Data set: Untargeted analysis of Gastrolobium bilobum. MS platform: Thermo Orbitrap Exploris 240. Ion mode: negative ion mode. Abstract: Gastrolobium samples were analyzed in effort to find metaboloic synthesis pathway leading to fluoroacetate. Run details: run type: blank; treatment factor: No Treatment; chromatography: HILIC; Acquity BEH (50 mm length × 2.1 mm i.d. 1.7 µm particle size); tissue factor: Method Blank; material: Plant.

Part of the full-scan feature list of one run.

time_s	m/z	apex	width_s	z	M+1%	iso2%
124	435.8940	2.1e5	7	1	22	-
124	187.9417	2.0e5	6	-	-	-
124	232.9315	1.8e5	6	-	-	-
124	475.8865	7.4e4	6	-	-	-
124	339.8381	3.4e4	1	-	-	-
124	84.9907	3.2e4	4	-	-	-
124	455.1016	1.4e5	1	-	-	-
124	229.9372	9.8e4	3	-	-	-
124	377.0859	9.0e4	1	-	-	-
124	96.0203	4.6e4	2	-	-	-
124	365.9121	4.6e4	4	-	-	-
124	163.9857	4.5e4	3	-	-	-
124	101.9809	3.7e4	1	-	-	-
124	523.0895	2.9e4	1	-	-	-
125	404.1045	1.1e5	1	-	-	-
125	503.8814	8.8e4	7	-	-	-
125	349.8671	7.7e4	7	-	-	-
125	383.8805	4.8e4	4	-	-	-
125	297.9245	3.7e4	3	-	-	-
125	404.8460	3.2e4	2	-	-	-
125	485.8421	5.4e4	5	-	-	-
125	341.1091	4.2e4	1	-	-	-
125	378.9186	3.8e4	3	-	-	-
125	260.9166	2.9e4	1	-	-	-
125	417.8546	8.5e4	6	-	-	-
125	79.0176	4.1e4	2	-	-	-
125	203.0745	3.4e4	1	-	-	-
125	121.0394	3.0e4	1	-	-	-
125	68.9959	1.2e5	4	-	-	-
125	265.9506	4.8e4	4	-	-	-
125	100.9048	4.3e4	2	-	-	-
125	203.0752	3.2e4	4	-	-	-
126	80.0016	5.7e4	4	-	-	-
126	142.9817	4.5e4	11	-	-	-
126	228.9793	4.5e4	5	-	-	-
126	540.8212	5.7e4	3	-	-	-
126	100.9048	5.8e4	2	-	-	-
126	82.0285	5.1e4	3	-	-	-
126	135.0425	4.0e4	3	-	-	-
126	163.0249	3.6e4	4	-	-	-
126	386.8586	2.9e4	4	-	-	-
126	93.0206	1.6e5	9	-	-	-
126	96.0204	4.6e4	1	-	-	-
126	324.9083	3.8e4	4	-	-	-
126	84.9907	2.9e4	2	-	-	-
127	144.9775	4.1e4	4	-	-	-
127	101.9809	4.0e4	15	-	-	-
127	297.9248	2.9e4	1	-	-	-
127	88.0040	4.1e4	4	-	-	-
127	232.9441	3.6e4	6	-	-	-
127	410.8642	5.2e4	19	-	-	-
127	401.9256	4.6e4	2	-	-	-
127	182.9744	4.3e4	3	-	-	-
127	114.9899	4.3e4	3	-	-	-
127	172.0228	6.0e4	1	-	-	-
128	306.9192	7.8e4	5	-	-	-
128	598.8531	4.7e4	5	-	-	-
128	159.8694	3.2e4	5	-	-	-
128	478.8520	3.6e4	1	-	-	-
128	68.9959	9.9e4	1	-	-	-
128	207.0510	3.9e4	2	-	-	-
128	192.8406	4.3e4	2	-	-	-
128	240.8707	3.1e4	1	-	-	-
128	236.8305	4.6e4	9	-	-	-
128	157.0119	3.2e4	2	-	-	-
128	316.8746	6.1e4	9	-	-	-
128	392.8956	4.3e4	15	-	-	-
128	132.8711	4.2e4	10	-	-	-
128	327.9061	3.2e4	3	-	-	-
128	104.9538	2.9e4	2	-	-	-
128	162.9781	3.1e4	1	-	-	-
128	82.0285	2.8e4	2	-	-	-
129	227.0604	5.3e4	2	-	-	-
129	212.8816	3.7e4	9	-	-	-
129	114.9899	3.3e4	1	-	-	-
129	317.9513	2.9e4	2	-	-	-
129	102.9021	2.9e4	2	-	-	-
129	297.9248	2.9e4	1	-	-	-
129	553.8291	3.3e4	1	-	-	-
129	387.1146	4.7e4	1	-	-	-
129	588.8980	3.8e4	2	-	-	-
129	183.0031	3.4e4	1	-	-	-
129	100.9049	5.5e4	2	-	-	-
129	121.0394	3.7e4	3	-	-	-
129	203.0738	3.2e4	3	-	-	-
129	68.9959	9.1e4	1	-	-	-
129	264.9344	5.7e4	5	-	-	-
129	203.0750	3.3e4	5	-	-	-
129	452.8497	2.7e4	1	-	-	-
130	96.0203	4.7e4	2	-	-	-
130	100.9050	4.2e4	1	-	-	-
130	227.0547	6.3e4	5	-	-	-
130	378.9183	4.7e4	9	-	-	-
130	132.8645	4.1e4	9	-	-	-
130	160.0378	3.7e4	2	-	-	-
130	184.9844	3.0e4	2	-	-	-
130	225.0616	4.1e4	1	-	-	-
130	386.8592	3.7e4	2	-	-	-
130	271.1664	3.4e4	1	-	-	-
130	388.8748	3.2e4	1	-	-	-
130	362.8751	3.1e4	1	-	-	-
130	176.8174	4.1e4	6	-	-	-
130	161.0455	2.7e4	2	-	-	-
130	404.8461	4.5e4	3	-	-	-
130	411.8812	4.8e4	13	-	-	-
130	177.0922	3.0e4	2	-	-	-
131	191.0561	7.3e4	11	-	-	-
131	401.9253	4.0e4	3	-	-	-
131	102.9568	7.9e4	18	-	-	-
131	553.8295	4.4e4	5	-	-	-
131	174.0020	4.1e4	12	-	-	-
131	114.9899	3.7e4	3	-	-	-
131	233.9363	2.9e4	1	-	-	-
131	227.0607	6.3e4	4	-	-	-
131	104.9538	3.5e4	2	-	-	-
131	108.9356	4.5e4	18	-	-	-
131	160.8421	3.2e4	3	-	-	-
131	100.9050	5.6e4	2	-	-	-
131	161.8848	3.0e4	1	-	-	-
131	468.8968	3.3e4	3	-	-	-
131	317.9518	3.1e4	1	-	-	-
132	362.8753	3.5e4	2	-	-	-
132	322.9140	3.2e4	3	-	-	-
132	79.0176	4.7e4	5	-	-	-
132	163.9858	3.4e4	5	-	-	-
132	327.9064	3.2e4	3	-	-	-
132	126.8811	2.8e4	1	-	-	-
132	262.9759	2.9e4	1	-	-	-
133	203.0748	3.1e4	4	-	-	-
133	183.0031	4.7e4	3	-	-	-
133	119.9470	4.0e4	7	-	-	-
133	190.8884	3.4e4	1	-	-	-
133	88.0040	3.2e4	2	-	-	-
133	342.8768	3.1e4	3	-	-	-
133	68.9960	9.9e4	3	-	-	-
133	236.7589	4.6e4	17	-	-	-
133	207.0510	3.8e4	1	-	-	-
133	114.9899	3.1e4	1	-	-	-
133	180.8129	3.1e4	1	-	-	-
133	247.9600	8.9e4	17	-	-	-
133	144.9918	3.3e4	5	-	-	-
134	182.9747	4.7e4	3	-	-	-
134	132.8711	4.2e4	2	-	-	-
134	271.1665	3.1e4	3	-	-	-
134	242.9436	6.6e4	12	-	-	-
134	194.9886	4.2e4	10	-	-	-
134	161.8847	3.3e4	2	-	-	-
134	311.1686	3.4e4	3	-	-	-
135	396.8913	1.1e5	9	-	-	-
135	190.9340	3.0e4	1	-	-	-
135	310.9310	6.0e4	8	-	-	-
135	254.9265	4.8e4	5	-	-	-
135	322.9138	4.1e4	3	-	-	-
135	237.8711	3.8e4	4	-	-	-
135	84.9907	3.1e4	2	-	-	-
135	68.9959	1.1e5	1	-	-	-
135	232.9443	5.8e4	4	-	-	-
135	142.9818	3.0e4	1	-	-	-
135	419.8553	2.7e4	1	-	-	-
135	264.8820	6.0e4	1	-	-	-
135	398.8866	4.8e4	5	-	-	-
135	332.8694	4.5e4	2	-	-	-
135	388.8742	3.0e4	2	-	-	-
135	96.9696	7.3e4	2	-	-	-
135	164.9570	6.7e4	2	-	-	-
135	207.0508	4.3e4	1	-	-	-
135	57.9757	3.8e4	3	-	-	-
135	100.9051	6.5e4	1	-	-	-
136	238.8701	3.4e4	2	-	-	-
136	100.9335	3.0e4	2	-	-	-
136	464.8788	6.1e4	5	-	-	-
136	68.9960	1.1e5	2	-	-	-
136	411.8814	3.8e4	1	-	-	-
137	163.0249	3.2e4	2	-	-	-
137	138.9070	3.2e4	1	-	-	-
137	102.9021	3.3e4	1	-	-	-
137	392.8954	3.6e4	3	-	-	-
137	324.9081	3.8e4	3	-	-	-
137	190.9341	3.8e4	1	-	-	-
137	121.0394	5.3e4	2	-	-	-
137	132.8711	4.5e4	4	-	-	-
137	203.0746	3.6e4	3	-	-	-
137	79.0176	3.4e4	2	-	-	-
138	327.9061	3.8e4	2	-	-	-
138	388.8740	3.3e4	5	-	-	-
138	342.8772	4.6e4	4	-	-	-
138	196.8944	3.5e4	5	-	-	-
138	231.9244	3.9e4	3	-	-	-
138	311.1683	2.9e4	1	-	-	-
138	542.8217	5.4e4	4	-	-	-
138	57.9757	3.1e4	1	-	-	-
138	100.9049	7.8e4	1	-	-	-
138	80.0016	5.3e4	3	-	-	-
138	190.8884	4.9e4	4	-	-	-
138	160.0377	3.5e4	5	-	-	-
138	340.8361	4.3e4	4	-	-	-
138	114.9899	3.7e4	5	-	-	-
139	264.8819	3.9e4	2	-	-	-
139	236.7590	3.1e4	3	-	-	-
139	404.8466	6.9e4	4	-	-	-
139	227.0586	6.6e4	1	-	-	-
139	102.9336	3.6e4	4	-	-	-
139	376.8124	3.2e4	2	-	-	-
139	540.8213	4.5e4	6	-	-	-
139	128.8781	3.8e4	4	-	-	-
139	144.9918	3.3e4	1	-	-	-
139	464.8787	3.1e4	1	-	-	-
139	68.9959	9.6e4	1	-	-	-
139	162.8391	7.3e4	5	-	-	-
139	100.9049	6.5e4	1	-	-	-
139	162.8935	3.5e4	1	-	-	-
139	435.8942	3.1e4	2	-	-	-
139	75.0087	1.5e5	9	-	-	-
139	160.8421	7.7e4	3	-	-	-
139	408.8237	5.0e4	1	-	-	-
139	248.8871	4.4e4	14	-	-	-
139	187.8610	7.7e4	3	-	-	-
139	238.8702	4.0e4	5	-	-	-
139	163.0249	3.3e4	4	-	-	-
139	162.9780	3.0e4	1	-	-	-
140	472.8338	9.3e4	6	-	-	-
140	236.8304	4.2e4	5	-	-	-
140	191.0561	3.4e4	1	-	-	-
140	102.9021	3.4e4	2	-	-	-
140	196.9220	3.3e4	1	-	-	-
140	184.8898	3.1e4	1	-	-	-
140	182.8967	1.1e5	5	-	-	-
140	386.8413	1.4e5	4	-	-	-
140	330.8992	6.6e4	3	-	-	-
140	68.9959	1.0e5	1	-	-	-
140	136.9098	9.1e4	3	-	-	-
140	190.9238	2.9e4	2	-	-	-
140	227.0603	5.8e4	1	-	-	-
140	240.8708	4.9e4	15	-	-	-
140	398.8865	4.3e4	2	-	-	-
140	320.8866	4.4e4	2	-	-	-
141	100.9049	6.3e4	1	-	-	-
141	484.7899	4.5e4	2	-	-	-
141	474.8341	9.7e4	6	-	-	-
141	68.9959	9.0e4	1	-	-	-
141	126.8810	6.1e4	2	-	-	-
141	366.9847	3.2e4	3	-	-	-
141	170.8708	2.1e5	5	-	-	-
141	172.8678	1.5e5	5	-	-	-
141	182.9976	1.0e5	15	-	-	-
141	227.0553	7.0e4	5	-	-	-
141	199.8868	6.9e4	2	-	-	-
141	189.8581	5.1e4	4	-	-	-
141	197.8897	1.8e5	3	-	-	-
141	362.8754	1.1e5	6	-	-	-
141	68.9959	1.0e5	1	-	-	-
141	260.9163	2.2e5	6	-	-	-
141	388.8416	1.5e5	5	-	-	-
141	406.8466	9.9e4	4	-	-	-
141	226.9093	6.6e4	3	-	-	-
141	138.9069	4.6e4	3	-	-	-
141	114.9899	4.1e4	2	-	-	-
141	229.8744	3.8e4	2	-	-	-
141	161.0457	3.3e4	3	-	-	-
141	145.0394	3.3e4	1	-	-	-
141	311.1687	4.0e4	1	-	-	-
141	325.8626	3.3e4	2	-	-	-
142	410.8422	1.1e5	2	-	-	-
142	390.8398	8.8e4	3	-	-	-
142	188.8878	6.0e4	2	-	-	-
142	556.7768	5.5e4	2	-	-	-
142	351.8676	5.4e4	6	-	-	-
142	159.8938	3.9e4	4	-	-	-
142	297.9848	3.8e4	1	-	-	-
142	156.8948	3.5e4	3	-	-	-
142	203.0754	3.4e4	3	-	-	-
142	102.9335	1.9e5	2	-	-	-
142	150.9344	1.2e5	2	-	-	-
142	486.7892	1.1e5	2	-	-	-
142	68.9959	8.7e4	1	-	-	-
142	359.8454	8.0e4	1	-	-	-
142	150.9164	6.9e4	2	-	-	-
142	227.0606	6.5e4	3	-	-	-
142	330.8290	5.9e4	2	-	-	-
142	189.8891	5.6e4	2	-	-	-
142	346.8500	5.3e4	1	-	-	-
142	163.9136	5.1e4	2	-	-	-
142	344.8510	2.5e5	1	-	-	-
142	488.7886	1.9e5	1	-	-	-
142	196.9219	1.2e5	1	-	-	-
142	357.8496	1.1e5	2	-	-	-
142	492.7817	1.0e5	1	-	-	-
142	104.9290	8.5e4	2	-	-	-
142	207.9311	5.2e4	2	-	-	-
142	494.7792	4.4e4	1	-	-	-
142	203.0739	2.9e4	3	-	-	-
142	490.7852	2.1e5	1	-	-	-
142	130.9397	1.5e5	2	-	-	-
142	392.8376	9.1e4	2	-	-	-
142	132.9352	7.2e4	1	-	-	-
142	332.8266	5.5e4	1	-	-	-
142	184.8898	5.5e4	3	-	-	-
142	257.9136	4.9e4	1	-	-	-
142	165.9293	4.7e4	2	-	-	-
142	129.9364	4.3e4	2	-	-	-
142	322.8870	4.0e4	4	-	-	-
142	363.8763	3.9e4	3	-	-	-
142	211.9145	7.4e4	2	-	-	-
142	558.7731	6.0e4	2	-	-	-
142	160.8928	4.0e4	2	-	-	-
142	161.8941	3.9e4	2	-	-	-
142	90.9845	3.5e4	7	-	-	-
142	209.9189	1.6e5	2	-	-	-
142	408.8464	1.5e5	2	-	-	-
142	335.8911	9.2e4	2	-	-	-
142	239.9031	7.1e4	2	-	-	-
142	162.8935	7.0e4	2	-	-	-
142	355.8494	5.6e4	2	-	-	-
142	478.8298	5.2e4	4	-	-	-
142	91.0239	4.9e4	4	-	-	-
142	195.9244	4.4e4	1	-	-	-
142	236.8305	4.0e4	4	-	-	-
142	163.0249	3.9e4	1	-	-	-
142	164.8955	3.5e4	2	-	-	-
143	262.9117	8.0e4	5	-	-	-
143	328.8302	7.8e4	2	-	-	-
143	238.8700	3.4e4	1	-	-	-
143	480.7765	2.8e4	1	-	-	-
143	476.8327	9.4e4	2	-	-	-
143	163.9288	4.8e4	4	-	-	-
143	186.8881	4.4e4	3	-	-	-
143	96.0203	3.3e4	2	-	-	-
143	158.8933	3.3e4	1	-	-	-
143	206.9726	3.3e4	2	-	-	-
143	233.9301	6.2e4	5	-	-	-
143	193.9268	4.7e4	1	-	-	-
143	341.8565	3.6e4	1	-	-	-
143	232.9314	1.8e5	3	-	-	-
143	285.9085	1.5e5	2	-	-	-
143	225.8975	8.3e4	2	-	-	-
143	275.8799	8.0e4	1	-	-	-
143	149.9369	4.0e4	1	-	-	-
143	145.9309	3.8e4	2	-	-	-
143	90.9850	3.7e4	5	-	-	-
143	390.8709	5.9e4	17	-	-	-
143	484.7898	4.3e4	6	-	-	-
143	330.8992	7.8e4	3	-	-	-
143	110.9338	4.5e4	4	-	-	-
144	328.9039	1.6e5	3	-	-	-
144	182.9736	5.6e4	4	-	-	-
144	91.0133	5.0e4	6	-	-	-
144	82.9719	4.1e4	3	-	-	-
144	542.8219	4.1e4	2	-	-	-
144	376.8122	4.1e4	1	-	-	-
144	396.8914	7.3e4	3	-	-	-
144	68.9960	1.2e5	3	-	-	-
144	299.9192	8.3e4	3	-	-	-
144	164.8362	3.0e4	2	-	-	-
144	68.0016	1.4e5	4	-	-	-
144	194.9887	3.4e4	1	-	-	-
145	275.9062	4.5e4	3	-	-	-
145	112.9993	4.2e4	2	-	-	-
145	229.0091	6.8e4	1	-	-	-
145	161.0456	3.4e4	2	-	-	-
145	138.8602	1.2e5	7	-	-	-
145	190.9233	3.5e4	3	-	-	-
145	394.8907	1.9e5	5	-	-	-
145	230.7663	1.4e5	6	-	-	-
145	310.9310	4.8e4	4	-	-	-
145	227.0527	4.2e4	1	-	-	-
145	199.0067	3.7e4	2	-	-	-
145	184.9843	3.5e4	1	-	-	-
145	121.0394	3.3e4	1	-	-	-
145	257.9191	5.2e4	3	-	-	-
145	146.0347	5.1e4	6	-	-	-
145	462.8782	3.8e4	4	-	-	-
145	275.8802	2.7e4	1	-	-	-
145	100.9050	1.1e5	5	-	-	-
145	178.8151	3.7e4	4	-	-	-
146	197.9631	2.4e5	5	-	-	-
146	248.9605	1.1e5	5	-	-	-
146	96.0203	4.1e4	2	-	-	-
146	339.8576	3.6e4	2	-	-	-
146	114.9899	3.1e4	4	-	-	-
146	129.9758	2.1e5	5	-	-	-
146	242.9435	8.0e4	4	-	-	-
146	247.9600	7.1e4	4	-	-	-
146	227.0605	6.4e4	2	-	-	-
146	182.9742	5.3e4	1	-	-	-
146	164.9285	4.5e4	5	-	-	-
146	316.9481	5.8e4	4	-	-	-
146	174.8648	3.8e4	3	-	-	-
146	264.8818	3.7e4	2	-	-	-
146	282.8849	3.2e4	1	-	-	-
146	180.9731	1.6e5	5	-	-	-
146	236.7590	7.0e4	5	-	-	-
146	79.0176	4.9e4	3	-	-	-
146	326.9033	2.8e5	5	-	-	-
146	68.9960	1.2e5	6	-	-	-
146	193.9267	3.9e4	3	-	-	-
146	232.7639	2.1e5	5	-	-	-
146	108.9356	8.0e4	10	-	-	-
146	157.8719	6.7e4	6	-	-	-
146	190.9238	3.5e4	2	-	-	-
146	417.8545	2.7e4	1	-	-	-
